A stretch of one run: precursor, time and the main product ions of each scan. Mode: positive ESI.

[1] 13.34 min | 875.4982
Abundant (above 25% of base peak): [109.0731 / 129.0891 / 131.0654 / 133.0815 / 215.1377 / 271.1520 / 380.2339 / 389.2540 / 408.7540 / 409.2663 / 438.2913 / 447.2905 / 449.2551 / 496.3289 / 496.8312 / 505.3264 / 525.3522 / 545.3672 / 576.3197 / 590.3622 / 621.4197 / 623.4261 / 704.4197 / 737.4948 / 738.5132 / 789.4694 / 790.4712 / 795.5423 / 803.4731 / 804.4826 / 853.6014 / 854.5981 / 872.5493 / 872.8995 / 873.2315 / 873.5868]

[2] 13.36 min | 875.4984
Abundant (above 25% of base peak): [175.1315 / 215.1363 / 447.2945 / 467.3097 / 676.3670 / 737.4982 / 789.4668 / 790.4738 / 791.4836 / 803.4777 / 804.4730 / 873.2441]

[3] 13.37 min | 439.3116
Abundant (above 25% of base peak): [136.1105 / 353.2573 / 421.3169 / 422.3242]
Less abundant (5-25%): [110.0968 / 137.1134 / 150.1242 / 161.0893 / 188.9946 / 190.1144 / 192.1720 / 200.1062 / 220.2063 / 221.2093 / 222.2218 / 224.2333 / 225.0948 / 237.0927 / 260.1969 / 261.2061 / 270.1935 / 294.1645 / 310.2580 / 312.1823 / 326.2323 / 353.3175 / 354.2572 / 365.2562 / 394.3250 / 401.2984 / 402.3037]
Low abundance (below 5%): [109.0975 / 172.1126 / 174.0794 / 227.1134 / 325.2611]

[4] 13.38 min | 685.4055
Abundant (above 25% of base peak): [131.0110 / 157.1161 / 193.0220 / 207.0223 / 209.0041 / 211.0296 / 225.0424 / 297.1498 / 329.1646 / 331.1865 / 339.2539 / 340.2475 / 342.0151 / 354.2608 / 412.2298 / 413.2771 / 434.2402 / 441.2136 / 481.1926 / 496.2708 / 497.2645 / 519.3903 / 525.3367 / 545.2753 / 553.3414 / 568.8716 / 609.4037 / 613.4611 / 639.4344 / 651.4396 / 665.4612 / 665.5062 / 682.2946 / 682.4913 / 683.3943 / 683.5018]

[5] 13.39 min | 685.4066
Abundant (above 25% of base peak): [115.0790 / 117.0866 / 131.0889 / 133.0864 / 151.1063 / 182.0607 / 205.1218 / 244.0573 / 331.1657 / 401.3080 / 406.2463 / 440.2108 / 496.2733 / 497.2701 / 516.3650 / 551.3183 / 552.3309 / 553.3292 / 608.3804 / 609.3923 / 613.5076 / 615.4585 / 627.2532 / 629.2420 / 651.4272 / 682.2636 / 682.3077 / 682.4905 / 683.4226 / 683.4902]
Less abundant (5-25%): [175.1321 / 229.0348 / 275.0748 / 320.1902 / 565.3782 / 607.3829]

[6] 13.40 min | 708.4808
Abundant (above 25% of base peak): [495.2665 / 551.3274 / 607.3887 / 608.3866 / 663.4532]
Less abundant (5-25%): [115.0701 / 125.1371 / 142.9377 / 146.0968 / 155.1906 / 243.1427 / 248.1570 / 277.1828 / 279.1772 / 327.9984 / 328.1803 / 339.2423 / 353.2618 / 370.2202 / 429.2809 / 439.1980 / 496.2704 / 498.2548 / 551.1633 / 552.3271 / 554.3774 / 609.3897 / 639.4423 / 664.4532 / 665.4675 / 695.8513 / 705.4554 / 705.9674 / 706.3542 / 706.4839 / 706.9764]

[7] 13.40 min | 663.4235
Abundant (above 25% of base peak): [439.1987 / 495.2650 / 551.3305 / 607.3900]
Less abundant (5-25%): [383.1416 / 440.2000 / 496.2663 / 497.2675 / 552.3310 / 608.3970 / 632.4514 / 660.4397 / 661.4232 / 661.4612]
Low abundance (below 5%): [124.0772 / 133.0845 / 149.1342 / 255.1135 / 283.2639 / 289.1609 / 327.0672 / 340.2348 / 343.2007 / 353.2776 / 357.1983 / 378.1918 / 380.2424 / 383.2420 / 400.2827 / 401.3037 / 449.3603 / 460.2876 / 551.2114 / 553.3370 / 640.1071 / 641.4171]

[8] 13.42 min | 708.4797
Abundant (above 25% of base peak): [495.2661 / 551.3307 / 552.3288 / 607.3902 / 608.3998 / 663.4602 / 664.4594]
Less abundant (5-25%): [131.0882 / 322.2003 / 409.2704 / 438.2939 / 439.1991 / 496.2709 / 497.2665 / 609.3981 / 659.4250 / 665.4491 / 705.4996 / 706.4834 / 706.9687]
Low abundance (below 5%): [117.0913 / 124.0778 / 135.0938 / 136.1222 / 146.0874 / 173.0783 / 239.2235 / 243.1155 / 308.2231 / 342.8928 / 440.1907 / 503.0336 / 505.3176 / 518.3443 / 656.4164 / 706.3604]

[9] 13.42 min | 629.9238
Abundant (above 25% of base peak): [157.1203]
Less abundant (5-25%): [102.0687 / 115.0732 / 117.0909 / 158.1208 / 177.1118 / 206.1374 / 215.1613 / 216.1657 / 233.1781 / 356.0683 / 371.2337 / 389.2434 / 411.2668 / 429.2774 / 527.3554 / 585.3853 / 587.4067 / 603.4010 / 621.4175 / 626.9409 / 627.6423 / 628.4014]

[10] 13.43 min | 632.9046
Abundant (above 25% of base peak): [157.1180 / 215.1622 / 273.1995 / 371.2399]
Less abundant (5-25%): [115.0751 / 156.0947 / 177.1189 / 206.1395 / 223.1345 / 235.1610 / 255.1495 / 295.1873 / 313.1939 / 331.2469 / 343.2287 / 353.2303 / 429.2715 / 430.2932 / 469.3104 / 487.3247 / 599.4597 / 611.9199 / 622.4178 / 629.4745]

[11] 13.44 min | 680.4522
Abundant (above 25% of base peak): [439.2006 / 495.2642 / 496.2692 / 551.3270 / 607.3935 / 608.3888 / 663.4534 / 664.4557]
Less abundant (5-25%): [438.2855 / 440.2055 / 505.3372 / 552.3327 / 665.4548 / 678.1143]
Low abundance (below 5%): [102.0718 / 124.0761 / 256.9992 / 273.1842 / 279.1551 / 307.2240 / 380.1706 / 389.2473 / 409.2694 / 429.2831 / 447.2965 / 495.1100 / 497.2666 / 553.3463 / 554.3799 / 554.8749 / 609.3973 / 611.3999 / 634.0957 / 677.4547 / 678.4291 / 678.4586]

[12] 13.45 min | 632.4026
Abundant (above 25% of base peak): [157.1172 / 215.1636 / 353.2285 / 371.2365]
Less abundant (5-25%): [115.0766 / 117.0865 / 177.1185 / 206.1357 / 216.1662 / 273.2023 / 429.2787 / 469.3171 / 487.3258 / 545.3638 / 603.4106 / 629.4353]

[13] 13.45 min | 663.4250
Abundant (above 25% of base peak): [439.2022 / 495.2666 / 496.2691 / 551.3275 / 552.3281 / 607.3909]
Less abundant (5-25%): [327.0767 / 339.2408 / 383.1459 / 384.1497 / 440.2072 / 545.3965 / 608.3885 / 632.4268 / 632.9230 / 633.4320 / 659.7640 / 660.4310 / 661.4580]
Low abundance (below 5%): [138.1012 / 191.1461 / 246.1852 / 352.7248 / 353.2655 / 363.1707 / 422.3280 / 433.7719 / 438.2950 / 474.3076 / 553.3347 / 554.3634 / 554.8824 / 615.7419 / 621.4107 / 643.4429 / 661.2182]

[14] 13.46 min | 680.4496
Abundant (above 25% of base peak): [495.2636 / 496.2688 / 551.3292 / 607.3931 / 663.4529]
Less abundant (5-25%): [383.1361 / 409.2650 / 439.2010 / 440.2047 / 497.2701 / 552.3335 / 553.3286 / 608.3914 / 609.3953 / 664.4580]
Low abundance (below 5%): [103.0383 / 115.0727 / 124.0802 / 215.1190 / 307.2233 / 322.1974 / 342.2121 / 441.1954 / 533.3404 / 554.3425 / 563.3702 / 603.4210 / 620.4306 / 621.4211 / 659.7795 / 663.6822 / 665.4661 / 677.4146 / 677.9679 / 678.3871 / 678.4777]

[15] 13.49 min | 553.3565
Abundant (above 25% of base peak): [147.1082 / 223.0551 / 229.0447 / 231.1182 / 287.9985 / 317.0007 / 367.2313 / 391.1320 / 402.2820 / 485.3667 / 537.4708 / 550.6225 / 551.6300]
Less abundant (5-25%): [158.0997 / 170.1690 / 173.1532 / 179.1055 / 183.1134 / 207.1964 / 210.0001 / 227.1943 / 281.1726 / 298.0928 / 335.2303 / 340.2528 / 354.2688 / 355.0859 / 357.0760 / 367.1210 / 394.3054 / 493.0554 / 551.3877]

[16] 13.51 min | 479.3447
Abundant (above 25% of base peak): [461.3503]
Less abundant (5-25%): [105.0590 / 136.0684 / 148.0945 / 167.0990 / 176.0685 / 181.0670 / 183.0999 / 189.1013 / 197.1127 / 197.1386 / 204.1781 / 220.2119 / 223.1923 / 230.1090 / 234.1711 / 238.1076 / 241.1270 / 249.2630 / 251.1169 / 284.2166 / 299.0580 / 318.3143 / 333.2383 / 349.2350 / 358.2589 / 363.2509 / 377.2459 / 417.2642 / 421.3303 / 433.3604 / 459.3199 / 462.3433 / 476.4513 / 477.3036 / 477.4644]

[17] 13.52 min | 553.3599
Abundant (above 25% of base peak): [118.0839 / 139.0362 / 177.1197 / 191.1405 / 225.0449 / 227.1957 / 237.1155 / 285.0141 / 299.0575 / 328.2031 / 339.2389 / 340.2428 / 355.0719 / 371.2266 / 372.1054 / 425.2473 / 447.2914 / 491.3600 / 550.6237 / 551.6286]
Less abundant (5-25%): [150.0459 / 157.1161 / 197.1116 / 211.1235 / 231.1924 / 280.2667 / 313.1947 / 335.3075 / 353.2624 / 358.2297 / 379.3004 / 426.3274 / 535.3192 / 551.0483]

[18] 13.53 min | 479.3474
Abundant (above 25% of base peak): [197.1137 / 461.3500 / 462.3490]
Less abundant (5-25%): [130.0624 / 167.0524 / 173.1273 / 177.0524 / 194.1798 / 208.1923 / 211.0296 / 218.1873 / 220.2041 / 222.1048 / 223.1256 / 237.1140 / 245.1689 / 249.0950 / 266.2590 / 281.0597 / 295.1943 / 299.0718 / 320.2912 / 335.2032 / 336.1884 / 336.2242 / 349.2209 / 351.2434 / 357.2315 / 358.2191 / 362.2223 / 385.7683 / 417.4028 / 433.3446 / 461.1952 / 476.4110]

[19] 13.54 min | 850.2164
Abundant (above 25% of base peak): [281.0522 / 285.0068 / 299.0596 / 355.0677 / 356.0687 / 371.0979 / 429.0903 / 847.5555 / 847.9009]
Less abundant (5-25%): [129.0881 / 167.0534 / 177.1156 / 186.1027 / 186.1254 / 215.1469 / 223.0633 / 267.0013 / 297.0708 / 341.0176 / 357.0649 / 357.8973 / 358.0674 / 359.0266 / 361.0243 / 372.0980 / 373.0958 / 415.0419 / 431.0865 / 445.1216 / 447.3016 / 496.3239 / 496.8416 / 503.1082 / 795.5415 / 848.2258 / 848.5597]

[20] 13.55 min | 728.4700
Abundant (above 25% of base peak): [685.4365 / 686.4327]
Less abundant (5-25%): [117.0925 / 118.0923 / 133.0824 / 157.1202 / 175.1235 / 178.1513 / 186.1201 / 197.1279 / 215.1610 / 233.1715 / 244.1651 / 273.1863 / 281.8469 / 286.8510 / 297.2709 / 339.2469 / 351.2289 / 355.2147 / 371.2386 / 373.7393 / 380.2527 / 429.2853 / 505.3290 / 525.8524 / 621.4114 / 641.4488 / 671.3771 / 687.2433 / 687.4582 / 688.4454 / 725.3604 / 725.8301 / 726.0392 / 726.5383]

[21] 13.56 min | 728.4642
Abundant (above 25% of base peak): [175.1293 / 685.4382 / 686.4421]
Less abundant (5-25%): [109.0990 / 117.0868 / 146.0887 / 157.0994 / 166.0924 / 186.1193 / 197.0744 / 215.1467 / 216.1151 / 232.1575 / 233.1698 / 291.2169 / 302.7188 / 322.7068 / 351.2227 / 409.2677 / 447.2923 / 454.9865 / 467.3280 / 496.3431 / 497.3247 / 507.3307 / 534.3593 / 554.8759 / 563.3668 / 583.3868 / 584.7192 / 679.4474 / 687.4217 / 705.8252 / 726.3381]

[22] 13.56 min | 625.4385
Abundant (above 25% of base peak): [622.0275 / 623.0334]
Less abundant (5-25%): [331.9618 / 393.9677 / 455.9913 / 540.0098 / 541.0105 / 558.0111 / 583.3942 / 621.4229 / 622.4237]
Low abundance (below 5%): [133.0840 / 145.0985 / 162.0930 / 162.9734 / 172.0750 / 189.1638 / 217.1407 / 241.1649 / 257.2279 / 271.1976 / 311.9360 / 312.9939 / 316.1857 / 322.1968 / 339.2381 / 351.9471 / 355.0654 / 394.2123 / 505.3297 / 525.8380 / 563.3819 / 612.4007]

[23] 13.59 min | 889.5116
Abundant (above 25% of base peak): [102.0650 / 133.1154 / 146.0857 / 208.1175 / 231.1269 / 237.1268 / 273.1892 / 342.2185 / 350.1845 / 389.2445 / 409.2716 / 438.2792 / 447.3001 / 554.3734 / 679.4529 / 737.5164 / 804.4575 / 819.5097 / 860.5793 / 861.0948 / 861.5685 / 886.1117 / 887.5759 / 887.9360]
Less abundant (5-25%): [157.1030 / 190.1257 / 193.1125 / 258.1675 / 342.7448 / 505.3360 / 525.3831 / 571.0554 / 583.3593 / 618.9149 / 828.7107 / 862.0671]

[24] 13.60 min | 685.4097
Abundant (above 25% of base peak): [117.0884 / 129.1014 / 133.0871 / 146.0935 / 157.1057 / 170.1638 / 173.0975 / 191.1217 / 210.1096 / 224.0682 / 339.2401 / 380.2487 / 389.2468 / 467.3039 / 468.3253 / 487.3291 / 496.8265 / 505.3335 / 515.3364 / 533.3416 / 555.3668 / 563.3842 / 563.8558 / 583.9308 / 591.3029 / 615.4566 / 621.4084 / 621.4437 / 631.4084 / 641.4193 / 671.7436 / 679.4676 / 683.1947 / 683.2869 / 683.4755]

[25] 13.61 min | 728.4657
Abundant (above 25% of base peak): [117.0897 / 175.1336 / 186.1216 / 233.1741 / 447.2842 / 679.4615 / 685.4300 / 686.4321]
Less abundant (5-25%): [133.0845 / 157.0963 / 157.1206 / 166.0841 / 197.1145 / 199.0941 / 215.1434 / 256.1581 / 292.2126 / 351.2303 / 380.2483 / 389.2498 / 489.3293 / 496.3381 / 496.8333 / 545.3593 / 563.4219 / 583.3904 / 589.4291 / 725.5617 / 725.8305 / 726.0129 / 726.1514 / 726.4608]

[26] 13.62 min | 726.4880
Abundant (above 25% of base peak): [117.0901 / 175.1299 / 186.1245 / 233.1713 / 505.3399 / 685.4407 / 686.4439]
Less abundant (5-25%): [115.0755 / 118.0934 / 137.1097 / 206.1327 / 215.1560 / 244.1664 / 313.1965 / 331.1983 / 371.2244 / 372.2450 / 389.2449 / 390.2550 / 400.2653 / 409.2882 / 465.3340 / 503.3349 / 563.3773 / 608.3748 / 621.4447 / 679.4604 / 680.4658 / 724.4724 / 726.4824]

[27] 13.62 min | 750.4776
Abundant (above 25% of base peak): [133.0865 / 175.1272 / 179.0980 / 185.1185 / 191.1439 / 194.1120 / 208.1344 / 211.2365 / 219.1602 / 233.1760 / 244.1575 / 273.1820 / 293.1817 / 381.2684 / 389.2436 / 409.2595 / 438.2863 / 447.2909 / 496.3330 / 496.8271 / 516.3459 / 554.3821 / 563.3786 / 577.3297 / 612.4342 / 621.4215 / 735.4832 / 746.5101 / 747.2498 / 747.4860 / 747.5624 / 748.0266 / 748.4813 / 748.5245]

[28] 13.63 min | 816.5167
Abundant (above 25% of base peak): [814.5603]
Less abundant (5-25%): [102.0718 / 108.0851 / 109.0719 / 117.0882 / 133.0838 / 158.0913 / 173.1151 / 175.0982 / 175.1248 / 177.1134 / 186.1254 / 187.1105 / 196.1397 / 221.1312 / 233.1781 / 235.1548 / 247.8323 / 255.1847 / 315.1682 / 331.2095 / 351.2210 / 391.2294 / 415.9486 / 447.2968 / 467.3006 / 525.3532 / 561.3598 / 679.4534 / 721.4952 / 737.5023 / 799.5247 / 814.0623 / 814.2050 / 814.8260 / 814.8627]

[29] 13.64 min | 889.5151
Abundant (above 25% of base peak): [117.0854 / 124.0781 / 157.1182 / 186.1430 / 215.1480 / 233.1719 / 389.2495 / 399.2921 / 583.3874 / 676.4193 / 679.4606 / 755.4598 / 795.5387 / 803.4844 / 804.4796 / 853.6026 / 860.5512]

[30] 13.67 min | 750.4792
Abundant (above 25% of base peak): [161.1152 / 233.1749 / 339.2358 / 342.7248 / 380.2442 / 467.3043 / 496.3273 / 505.3361 / 736.4846 / 737.5061 / 747.4645 / 748.4805]
Less abundant (5-25%): [97.0644 / 117.0883 / 118.0846 / 133.0842 / 157.1160 / 186.1027 / 187.1145 / 219.1601 / 258.1607 / 282.1903 / 305.1913 / 331.2084 / 371.2448 / 393.2519 / 433.2781 / 438.2874 / 447.3004 / 503.3026 / 554.3594 / 563.3840 / 583.3912 / 679.4586 / 740.0098 / 747.5651]

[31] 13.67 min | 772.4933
Abundant (above 25% of base peak): [146.0885 / 147.0959 / 172.1120 / 175.1301 / 205.1398 / 214.1405 / 215.1451 / 244.1602 / 273.1828 / 353.2518 / 380.7386 / 389.2570 / 401.2370 / 409.7847 / 415.9349 / 438.2853 / 438.7838 / 454.9617 / 467.3185 / 505.3358 / 525.3513 / 554.3666 / 563.3578 / 612.3984 / 621.4192 / 679.4376 / 737.4416 / 737.5094 / 740.2449 / 768.5414 / 769.2933 / 769.6046 / 769.9934 / 770.1820 / 770.5177 / 770.8613]

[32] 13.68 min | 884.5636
Abundant (above 25% of base peak): [186.1463 / 214.1411 / 314.1932 / 395.2876 / 399.2884 / 413.3020 / 441.2903 / 541.3586 / 626.4330 / 839.5801 / 882.5831]
Less abundant (5-25%): [144.0709 / 187.1539 / 329.2136 / 342.2249 / 409.2721 / 414.2982 / 427.2765 / 428.2717 / 429.2666 / 442.2964 / 590.3839 / 608.4351 / 612.4099 / 640.4153 / 654.4203 / 726.4908 / 754.4735 / 755.5065 / 768.4982 / 840.5828 / 841.5695 / 863.2461 / 867.5627 / 881.5981 / 882.0834]

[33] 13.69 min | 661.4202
Abundant (above 25% of base peak): [157.1195 / 215.1552 / 273.2036 / 659.4280 / 659.7630]
Less abundant (5-25%): [177.0873 / 182.8598 / 186.1031 / 193.1607 / 206.1291 / 313.2338 / 351.2296 / 353.2351 / 402.1471 / 429.2711 / 439.2053 / 439.2754 / 487.3315 / 497.8365 / 505.3331 / 522.3579 / 549.2451 / 551.3239 / 583.4017 / 602.4253 / 604.4367 / 607.3928 / 658.3461 / 658.4443 / 659.0560]

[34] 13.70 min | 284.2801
Abundant (above 25% of base peak): [168.1003 / 181.0809 / 207.1454 / 225.1599 / 242.1685]
Less abundant (5-25%): [98.1021 / 109.1086 / 124.0850 / 125.0963 / 140.1000 / 167.1109 / 226.1554 / 238.1312]

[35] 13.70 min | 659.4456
Abundant (above 25% of base peak): [115.0731 / 157.1219 / 158.1243 / 177.1153 / 204.1220 / 215.1617 / 273.2052 / 295.1805 / 371.2380 / 389.2465 / 409.7643 / 603.4641 / 621.4144 / 655.4438 / 657.4348 / 657.4971 / 659.4390]
Less abundant (5-25%): [175.1328 / 247.8287 / 275.1945 / 313.1988 / 656.9756]

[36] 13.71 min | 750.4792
Abundant (above 25% of base peak): [747.4674 / 748.4672]
Less abundant (5-25%): [103.0788 / 151.0815 / 157.1222 / 179.1131 / 193.1116 / 219.1477 / 233.1717 / 260.1548 / 277.1925 / 277.8082 / 285.3181 / 330.7099 / 339.2425 / 342.2284 / 380.7429 / 409.2707 / 447.2888 / 448.9554 / 467.3020 / 467.8019 / 489.9796 / 505.3355 / 516.8345 / 679.4651 / 719.5269 / 732.8076 / 738.4886 / 739.9832 / 747.3813 / 747.5773 / 747.7456 / 747.8044 / 748.5435]

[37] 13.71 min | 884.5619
Abundant (above 25% of base peak): [441.2932 / 882.5851]
Less abundant (5-25%): [99.0775 / 117.0927 / 125.1276 / 166.0926 / 177.1147 / 186.1475 / 187.0316 / 196.1310 / 210.1494 / 214.1370 / 215.1477 / 222.1318 / 228.1521 / 278.1969 / 314.2051 / 328.2152 / 399.2901 / 409.7672 / 413.2978 / 416.2765 / 427.2691 / 493.6576 / 508.6698 / 541.3492 / 555.3595 / 556.3695 / 563.3700 / 626.4426 / 679.4655 / 821.5579 / 839.5633 / 840.5855 / 862.5677 / 881.5833]

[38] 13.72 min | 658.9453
Abundant (above 25% of base peak): [157.1199 / 177.1154 / 215.1619]
Less abundant (5-25%): [99.0767 / 117.0845 / 159.1247 / 175.1355 / 186.1194 / 190.1115 / 233.1791 / 273.1986 / 313.1808 / 339.2472 / 371.2362 / 389.2543 / 409.2827 / 429.2805 / 430.2782 / 447.2951 / 469.3142 / 474.3139 / 487.3212 / 563.3643 / 585.3878 / 619.5016 / 621.4005 / 640.4192 / 641.4482 / 641.7542 / 643.4337 / 655.4313]

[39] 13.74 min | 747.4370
Abundant (above 25% of base peak): [136.1142 / 161.1138 / 177.1185 / 206.1317 / 220.1674 / 233.1742 / 313.1935 / 339.2409 / 351.2292 / 389.2470 / 429.2910 / 438.7877 / 467.3066 / 487.3217 / 505.3450 / 525.8416 / 563.3738 / 583.9369 / 590.3983 / 612.4044 / 622.4283 / 659.2479 / 661.4188 / 661.9510 / 679.4763 / 707.7245 / 728.4703 / 729.4503 / 737.5111 / 743.4904 / 744.2518 / 745.5068 / 745.5793]

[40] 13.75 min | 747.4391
Abundant (above 25% of base peak): [101.0587 / 102.1231 / 109.0747 / 124.0754 / 133.0863 / 161.1171 / 168.1086 / 203.1376 / 305.8617 / 357.2248 / 389.2520 / 409.2714 / 438.2860 / 447.2883 / 448.3046 / 467.3081 / 473.3017 / 505.3278 / 525.3427 / 554.3735 / 563.3937 / 584.3951 / 612.4239 / 621.4131 / 622.4096 / 664.4402 / 679.4648 / 726.1672 / 729.4693 / 730.4484 / 731.4854 / 736.2377 / 737.4962 / 743.4811 / 743.9823 / 745.4827]

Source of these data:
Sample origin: Pseudoalteromonas sp.
Mass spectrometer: maXis
Strain: CO302Y
Medium: M1 agar
Extract: ethyl acetate
Treatment: monoculture (no partner)
Dataset: Pseudoalteromonas sp. genome mining.
Keywords: Pseudoalteromonas PKS NRPS
Accession: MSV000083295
